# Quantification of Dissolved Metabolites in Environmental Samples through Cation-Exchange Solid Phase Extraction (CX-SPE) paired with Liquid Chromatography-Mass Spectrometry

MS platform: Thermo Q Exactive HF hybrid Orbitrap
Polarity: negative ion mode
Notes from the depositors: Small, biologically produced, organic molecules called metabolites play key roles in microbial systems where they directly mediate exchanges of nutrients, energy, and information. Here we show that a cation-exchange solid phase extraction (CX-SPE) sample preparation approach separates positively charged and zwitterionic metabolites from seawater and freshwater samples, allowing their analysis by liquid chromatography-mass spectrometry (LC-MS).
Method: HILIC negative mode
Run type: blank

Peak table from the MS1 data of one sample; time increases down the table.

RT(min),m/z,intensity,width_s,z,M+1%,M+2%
7.49,560.877,3.7e4,21,-,-,-
7.49,108.995,3.6e4,27,-,-,-
7.50,114.935,2.6e5,17,-,-,-
7.50,174.067,4.2e4,12,-,-,-
7.50,61.009,3.6e4,24,-,-,-
7.53,233.924,5.0e4,20,-,-,-
7.53,230.105,3.9e4,15,-,-,-
7.55,214.081,2.3e5,9,-,-,-
7.55,164.035,8.1e4,48,-,-,-
7.55,313.932,5.1e4,119,-,-,-
7.56,288.910,7.0e4,34,-,-,-
7.56,193.073,3.6e4,13,-,-,-
7.58,167.053,1.3e5,7,-,-,-
7.58,193.050,3.5e4,10,-,-,-
7.60,178.996,6.5e4,15,-,-,-
7.60,125.899,5.9e4,18,-,-,-
7.60,156.944,4.8e4,24,-,-,-
7.61,173.957,1.6e5,67,1,19,-
7.61,210.932,1.4e5,74,-,-,-
7.61,136.936,3.5e4,9,-,-,-
7.63,346.872,5.4e4,36,-,-,-
7.64,232.925,2.4e5,49,-,-,-
7.64,78.973,5.3e4,46,-,-,-
7.64,94.997,4.1e4,43,-,-,-
7.67,199.073,4.8e4,21,-,-,-
7.67,237.090,4.5e4,9,-,-,-
7.67,126.030,4.4e4,42,-,-,-
7.67,117.055,3.6e4,10,-,-,-
7.69,66.009,2.0e5,6,-,-,-
7.69,69.008,1.1e5,5,-,-,-
7.69,84.019,8.7e4,8,-,-,-
7.69,79.029,4.9e4,7,-,-,-
7.69,93.045,4.6e4,6,-,-,-
7.69,94.962,4.3e4,82,-,-,-
7.69,154.062,3.7e4,7,-,-,-
7.69,149.083,3.7e4,8,-,-,-
7.69,84.044,3.5e4,41,-,-,-
7.69,127.076,3.4e4,21,-,-,-
7.71,89.023,1.2e5,69,-,-,-
7.71,471.944,9.0e4,34,-,-,-
7.71,148.113,7.1e4,74,-,-,-
7.71,187.097,7.1e4,43,-,-,-
7.71,91.039,4.1e4,20,-,-,-
7.71,229.072,3.4e4,14,-,-,-
7.72,114.935,2.6e5,64,-,-,-
7.72,76.987,8.7e4,14,-,-,-
7.72,135.030,7.0e4,15,-,-,-
7.72,191.057,6.2e4,9,-,-,-
7.72,178.815,5.8e4,5,-,-,-
7.72,117.045,5.5e4,21,-,-,-
7.72,174.067,5.3e4,5,-,-,-
7.72,121.059,4.9e4,6,-,-,-
7.72,163.896,4.8e4,5,-,-,-
7.72,227.054,4.7e4,5,-,-,-
7.72,243.100,3.9e4,9,-,-,-
7.72,211.074,3.7e4,5,-,-,-
7.72,178.062,3.4e4,5,-,-,-
7.72,137.046,3.4e4,13,-,-,-
7.74,61.017,1.5e5,20,-,-,-
7.74,257.734,7.8e4,5,-,-,-
7.74,94.962,3.9e4,13,-,-,-
7.75,61.017,2.8e5,16,-,-,-
7.75,259.732,7.4e4,8,-,-,-
7.75,212.236,6.1e4,15,-,-,-
7.75,211.912,5.8e4,19,-,-,-
7.75,310.130,4.6e4,60,-,-,-
7.75,94.931,4.1e4,10,-,-,-
7.77,333.860,5.5e4,9,-,-,-
7.77,410.838,5.2e4,4,-,-,-
7.80,167.053,1.7e5,14,-,-,-
7.82,108.019,1.6e5,5,-,-,-
7.82,215.057,4.7e4,4,-,-,-
7.83,107.037,6.6e4,32,-,-,-
7.83,134.972,5.8e4,27,-,-,-
7.85,408.809,7.5e4,12,-,-,-
7.85,184.109,7.0e4,136,-,-,-
7.86,214.081,2.4e5,12,-,-,-
7.86,360.872,2.3e5,16,-,-,-
7.86,220.767,1.3e5,21,-,-,-
7.86,89.013,9.5e4,4,-,-,-
7.86,117.019,6.4e4,10,-,-,-
7.86,243.088,5.7e4,12,-,-,-
7.86,158.046,5.3e4,12,-,-,-
7.86,94.997,5.1e4,14,-,-,-
7.88,61.116,1.7e5,19,-,-,-
7.88,78.930,1.6e5,7,-,-,-
7.88,61.036,9.3e4,26,-,-,-
7.88,390.822,8.5e4,16,-,-,-
7.88,393.913,8.4e4,11,-,-,-
7.89,169.849,1.3e5,21,-,-,-
7.89,80.727,1.0e5,12,-,-,-
7.89,227.053,9.2e4,13,-,-,-
7.89,79.100,7.5e4,14,-,-,-
7.89,166.014,4.3e4,6,-,-,-
7.91,78.904,2.0e5,7,-,-,-
7.91,299.686,1.5e5,18,-,-,-
7.91,174.906,6.6e4,16,-,-,-
7.91,157.012,6.6e4,24,-,-,-
7.93,376.867,2.2e5,10,-,-,-
7.93,118.910,1.4e5,13,-,-,-
